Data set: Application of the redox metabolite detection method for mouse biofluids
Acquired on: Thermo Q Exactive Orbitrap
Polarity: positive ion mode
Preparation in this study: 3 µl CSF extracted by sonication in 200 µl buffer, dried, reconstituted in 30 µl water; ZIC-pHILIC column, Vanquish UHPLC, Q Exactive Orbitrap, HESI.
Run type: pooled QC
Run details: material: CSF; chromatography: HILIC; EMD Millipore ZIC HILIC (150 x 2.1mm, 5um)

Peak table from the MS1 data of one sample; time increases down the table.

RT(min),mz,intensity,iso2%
17.63,280.983,4.8e4,-
17.63,156.149,3.3e4,-
17.63,106.086,2.4e4,-
17.63,160.181,2.3e4,-
17.63,336.310,1.8e4,-
17.63,195.138,1.8e4,-
17.66,176.103,4.9e4,-
17.66,163.071,4.4e4,-
17.66,181.939,3.8e4,-
17.66,335.906,2.7e4,-
17.66,156.077,2.1e4,-
17.66,376.900,2.0e4,-
17.66,152.070,1.9e4,-
17.66,222.965,1.7e4,-
17.66,360.863,1.7e4,-
17.68,257.967,7.5e4,-
17.68,183.138,2.1e4,-
17.71,550.217,2.1e4,-
17.71,170.925,1.9e4,-
17.71,300.897,1.8e4,-
17.73,250.994,3.1e4,-
17.73,136.076,1.8e4,-
17.73,126.066,1.7e4,-
17.76,84.044,2.1e4,-
17.78,275.164,2.0e4,-
17.81,375.925,2.5e4,-
17.81,196.126,1.7e4,-
17.83,188.129,2.5e4,-
17.83,163.112,2.1e4,-
17.83,277.957,2.0e4,-
17.86,233.967,8.9e4,-
17.86,526.430,2.2e4,-
17.86,438.378,2.1e4,-
17.86,277.179,2.0e4,-
17.86,175.119,2.0e4,-
17.86,166.046,1.8e4,-
17.86,152.071,1.7e4,-
17.89,114.111,2.4e4,-
17.91,179.990,3.0e4,-
17.91,686.199,2.0e4,-
17.91,223.980,2.0e4,-
17.91,231.159,1.7e4,-
17.94,256.983,4.3e4,-
17.94,102.013,4.2e4,-
17.94,759.220,2.5e4,-
17.94,182.024,2.1e4,-
17.94,137.071,1.9e4,-
17.96,375.937,6.4e4,-
17.96,378.900,4.8e4,-
17.96,164.128,2.0e4,-
17.96,100.039,1.9e4,-
17.96,177.112,1.8e4,-
17.99,297.959,9.9e4,-
17.99,139.018,9.8e4,-
17.99,240.096,2.2e4,-
17.99,327.077,1.9e4,-
17.99,211.096,1.7e4,-
18.01,314.146,1.8e4,-
18.04,74.098,3.8e4,-
18.04,322.294,2.3e4,-
18.04,237.169,1.7e4,-
18.04,260.912,1.7e4,-
18.06,142.948,1.8e4,-
18.09,194.154,2.3e4,-
18.09,664.461,2.3e4,-
18.09,117.139,2.0e4,-
18.09,116.053,1.7e4,-
18.09,227.127,1.7e4,-
18.09,352.937,1.7e4,-
18.09,297.925,1.7e4,-
18.11,251.070,1.9e4,-
18.14,174.001,7.3e4,-
18.14,155.990,2.6e4,-
18.14,269.004,1.8e4,-
18.16,351.937,9.3e4,-
18.16,185.184,2.6e4,-
18.16,760.217,1.9e4,-
18.16,539.163,1.7e4,-
18.19,101.071,2.1e4,-
18.19,234.148,2.0e4,-
18.19,488.357,2.0e4,-
18.21,251.046,2.2e4,-
18.26,116.071,1.7e4,-
18.29,195.088,1.9e4,-
18.29,199.133,1.7e4,-
18.29,75.093,1.7e4,-
18.31,340.267,3.9e4,-
18.31,244.190,2.1e4,-
18.31,448.290,2.0e4,-
18.31,180.102,2.0e4,-
18.31,412.849,1.7e4,-
18.31,212.164,1.7e4,-
18.34,139.018,8.7e4,-
18.34,129.091,2.2e4,-
18.34,227.200,1.8e4,-
18.34,144.102,1.7e4,-
18.34,137.060,1.7e4,-
18.36,180.003,2.4e4,-
18.36,129.066,2.1e4,-
18.36,180.044,1.9e4,-
18.36,191.128,1.9e4,-
18.36,195.138,1.7e4,-
18.39,251.978,3.1e4,-
18.39,129.102,2.4e4,-
18.39,127.050,1.9e4,-
18.39,125.038,1.8e4,-
18.39,126.128,1.7e4,-
18.39,91.054,1.7e4,-
18.41,127.087,3.3e4,-
18.41,122.060,2.4e4,-
18.41,201.160,1.9e4,-
18.44,133.101,2.1e4,-
18.46,101.060,3.0e4,-
18.46,247.226,1.7e4,-
18.46,174.112,1.6e4,-
18.49,140.118,2.9e4,-
18.49,260.912,2.3e4,-
18.49,170.925,1.9e4,-
18.51,175.119,2.1e4,-
18.54,300.923,3.2e4,-
18.54,196.133,3.0e4,-
18.54,418.892,2.7e4,-
18.54,173.165,2.2e4,-
18.54,84.044,2.2e4,-
18.54,87.044,2.2e4,-
18.54,100.039,1.8e4,-
18.54,221.074,1.7e4,-
18.56,252.123,2.9e4,-
18.56,359.921,1.9e4,-
18.56,125.038,1.7e4,-
18.59,215.973,2.4e4,-
18.59,143.081,2.2e4,-
18.59,335.906,1.8e4,-
18.59,314.146,1.7e4,-
18.59,360.864,1.7e4,-
18.61,140.107,2.0e4,-
18.61,112.095,1.7e4,-
18.64,119.039,5.7e4,-
18.64,277.179,1.8e4,-
18.64,230.175,1.8e4,-
18.66,120.024,8.0e4,-
18.66,334.872,2.5e4,-
18.66,340.915,2.5e4,-
18.66,166.090,2.1e4,-
18.66,244.932,1.9e4,-
18.66,476.198,1.8e4,-
18.69,223.096,2.1e4,-
18.69,214.939,2.1e4,-
18.69,434.831,1.7e4,-
18.72,195.983,2.5e4,-
18.72,112.039,2.1e4,-
18.74,238.180,2.3e4,-
18.74,188.129,2.2e4,-
18.74,230.139,1.8e4,-
18.77,273.960,1.0e5,-
18.77,338.894,2.3e4,-
18.79,187.096,2.1e4,-
18.79,239.128,1.8e4,-
18.82,378.874,4.7e4,-
18.82,222.112,2.7e4,-
18.82,194.154,1.9e4,-
18.84,422.864,4.5e4,-
18.84,438.840,3.0e4,-
18.84,142.086,2.2e4,-
18.84,125.038,2.2e4,-
18.84,251.070,2.0e4,-
18.84,686.198,1.8e4,-
18.87,400.882,3.2e4,-
18.87,278.927,2.2e4,-
18.87,140.959,1.9e4,-
18.87,360.864,1.8e4,-
18.87,152.070,1.8e4,-
18.89,219.983,7.7e4,-
18.89,297.925,2.4e4,-
18.89,120.089,2.2e4,-
18.89,220.919,2.1e4,-
18.89,164.930,2.1e4,-
18.89,539.162,1.7e4,-
18.92,186.944,1.1e5,-
18.92,196.967,4.7e4,-
18.92,298.922,2.3e4,-
18.94,400.856,4.3e4,-
18.97,223.096,1.8e4,-
18.97,144.043,1.7e4,-
18.99,139.050,4.0e4,-
18.99,212.164,2.5e4,-
19.02,362.897,8.6e4,-
19.02,322.879,3.9e4,-
19.02,151.075,2.2e4,-
19.02,137.096,2.0e4,-
19.02,280.911,1.6e4,-
19.04,226.936,7.7e4,-
19.04,300.897,3.7e4,-
19.04,240.930,3.0e4,-
19.04,184.920,2.6e4,-
19.04,366.868,2.5e4,-
19.04,422.838,2.2e4,-
19.04,371.315,2.0e4,-
19.07,242.914,7.4e4,-
19.07,284.920,5.0e4,-
19.07,557.246,4.5e4,-
19.07,214.032,3.4e4,-
19.07,118.050,2.7e4,-
19.07,114.111,2.6e4,-
19.07,388.851,2.5e4,-
19.07,532.384,2.4e4,-
19.07,183.168,2.2e4,-
19.07,356.855,2.2e4,-
19.07,222.112,2.1e4,-
19.07,202.933,2.0e4,-
19.07,173.165,1.9e4,-
19.07,141.066,1.9e4,-
19.07,116.071,1.8e4,-
19.07,403.304,1.8e4,-
19.09,268.893,9.5e4,-
19.09,414.849,8.3e4,-
19.09,292.908,6.7e4,-
19.09,250.050,6.4e4,-
19.09,206.943,5.2e4,-
19.09,398.871,4.3e4,-
19.09,139.050,4.2e4,-
19.09,250.891,3.5e4,-
19.09,211.200,3.3e4,-
19.09,346.894,3.2e4,-
19.09,202.068,3.1e4,-
19.09,538.806,3.0e4,-
19.09,87.092,2.8e4,-
19.09,181.122,2.7e4,-
19.09,482.405,2.0e4,-
19.09,428.843,2.0e4,-
19.09,664.461,1.9e4,-
19.09,550.813,1.8e4,-
19.12,484.895,9.6e4,-
19.12,374.857,8.8e4,-
19.12,652.756,4.5e4,-
19.12,290.884,3.8e4,-
19.12,480.821,3.6e4,-
19.12,306.902,3.6e4,-
19.12,464.843,3.3e4,-
19.12,570.807,2.5e4,-
19.12,348.877,2.3e4,-
19.12,332.900,2.2e4,-
19.12,316.904,2.1e4,-
19.12,504.836,1.7e4,-
19.14,546.793,7.2e4,-
19.14,454.842,5.2e4,-
19.14,586.785,4.7e4,-
19.14,128.958,3.6e4,-
19.14,412.866,3.1e4,-
19.14,358.879,3.0e4,-
19.14,272.914,2.7e4,-
19.14,317.191,2.1e4,-
19.14,676.769,2.0e4,-
19.14,145.019,2.0e4,-
19.17,286.928,8.3e4,-
19.17,484.843,5.7e4,-
19.17,352.899,4.6e4,-
19.17,774.742,2.8e4,-
19.17,692.748,2.4e4,-
19.17,237.169,2.3e4,-
19.17,549.802,2.3e4,-
19.17,508.827,1.9e4,-
19.19,444.850,3.4e4,-
19.19,146.165,2.3e4,-
19.19,180.102,2.2e4,-
19.19,838.716,1.9e4,-
19.22,531.815,6.0e4,-
19.22,584.798,5.7e4,-
19.22,551.812,5.4e4,-
19.22,498.830,5.1e4,-
19.22,690.761,3.1e4,-
19.22,637.778,2.8e4,-
19.24,626.788,4.7e4,-
19.24,604.793,3.7e4,-
19.24,189.148,2.6e4,-
19.24,794.754,1.9e4,-
19.24,656.776,1.9e4,-
19.27,590.806,3.4e4,-
19.27,853.791,3.4e4,-
19.27,183.138,2.1e4,-
19.32,128.944,5.0e4,-
19.32,98.984,4.4e4,-
19.32,553.311,2.8e4,-
19.32,785.733,2.4e4,-
19.32,91.054,1.8e4,-
19.34,524.835,3.5e4,-
19.34,895.782,3.1e4,-
19.34,322.295,1.9e4,-
19.37,939.746,4.8e4,-
19.37,114.111,2.8e4,-
19.37,124.076,1.8e4,-
19.39,425.287,9.2e4,-
19.39,901.699,3.5e4,-
19.39,158.117,2.4e4,-
19.42,749.801,9.3e4,-
19.42,261.120,2.8e4,-
19.44,634.819,1.0e5,-
19.44,773.755,4.7e4,-
19.44,921.709,3.9e4,-
19.44,159.065,2.9e4,-
19.44,74.098,2.8e4,-
19.44,154.086,1.9e4,-
19.47,623.828,1.0e5,-
19.47,813.774,9.9e4,-
19.47,866.757,9.0e4,-
19.47,910.721,6.8e4,-
19.47,897.756,6.4e4,-
19.47,795.737,5.9e4,-
19.47,464.856,3.8e4,-
19.47,657.302,3.0e4,-
19.47,765.739,2.9e4,-
19.47,834.284,2.6e4,-
19.47,143.081,2.6e4,-
19.47,699.795,2.3e4,-
19.47,129.091,2.0e4,-
19.49,932.702,7.5e4,-
19.49,848.718,7.2e4,-
19.49,886.765,7.0e4,-
19.49,769.810,5.1e4,-
19.49,846.746,4.2e4,-
19.49,186.185,2.8e4,-
19.49,137.096,2.1e4,-
19.52,497.855,4.5e4,-
19.52,845.275,2.6e4,-
19.54,435.854,7.4e4,-
19.54,128.915,7.1e4,-
19.54,612.836,6.9e4,-
19.54,128.970,3.6e4,-
19.54,531.832,2.6e4,-
19.54,181.122,2.6e4,-
19.54,332.005,2.6e4,-
19.54,868.727,2.6e4,-
19.57,678.768,9.1e4,-
19.57,477.845,5.8e4,-
19.57,643.837,5.1e4,-
19.57,393.863,4.6e4,-
19.57,888.738,4.2e4,-
19.57,912.692,3.1e4,-
19.57,825.267,2.6e4,-
19.57,235.080,2.1e4,-
19.59,561.828,1.1e5,-
19.59,822.792,1.1e5,-
19.59,583.810,1.1e5,-
19.59,276.914,1.0e5,-
19.59,709.783,1.0e5,-
19.59,791.792,1.0e5,-
19.59,466.841,8.9e4,-
19.59,740.784,8.1e4,-
19.59,716.828,8.1e4,-
19.59,793.764,8.1e4,-
19.59,751.773,7.8e4,-
19.59,824.765,7.7e4,-
19.59,213.146,7.5e4,-
19.59,128.961,7.3e4,-
19.59,917.765,5.5e4,-
19.59,700.765,5.4e4,-
19.59,234.929,5.1e4,-
19.59,784.742,4.7e4,-
19.59,811.801,4.5e4,-
19.59,274.924,3.5e4,-
19.59,606.293,3.4e4,-
19.59,857.737,3.3e4,-
19.59,674.836,2.9e4,-
19.59,838.229,2.9e4,-
19.59,803.284,2.7e4,-
19.59,213.185,2.4e4,-
19.59,115.075,2.3e4,-
19.59,553.311,2.3e4,-
19.59,248.931,2.2e4,-
19.59,172.097,2.2e4,-
19.62,212.935,1.1e5,-
19.62,928.757,1.1e5,-
19.62,729.792,1.0e5,-
19.62,548.865,9.8e4,-
19.62,550.837,9.8e4,-
19.62,906.775,9.6e4,-
19.62,128.914,9.2e4,-
19.62,381.877,7.6e4,-
19.62,762.765,7.1e4,-
19.62,835.756,6.7e4,-
19.62,572.803,6.1e4,-
19.62,950.736,5.0e4,-
19.62,274.935,5.0e4,-
19.62,128.963,4.9e4,-
19.62,919.737,4.3e4,-
19.62,719.302,3.2e4,-
19.62,884.791,3.1e4,-
19.62,360.877,3.0e4,-
19.62,425.867,2.9e4,-
19.62,930.728,2.9e4,-
19.62,79.021,2.8e4,-
19.62,142.966,2.7e4,-
19.62,879.719,2.2e4,-
19.62,624.328,2.2e4,-
19.62,348.989,2.0e4,-
19.65,316.188,1.1e5,-
19.65,833.784,9.9e4,-
19.65,166.975,5.6e4,-
19.65,806.727,4.3e4,-
19.65,273.167,4.3e4,-
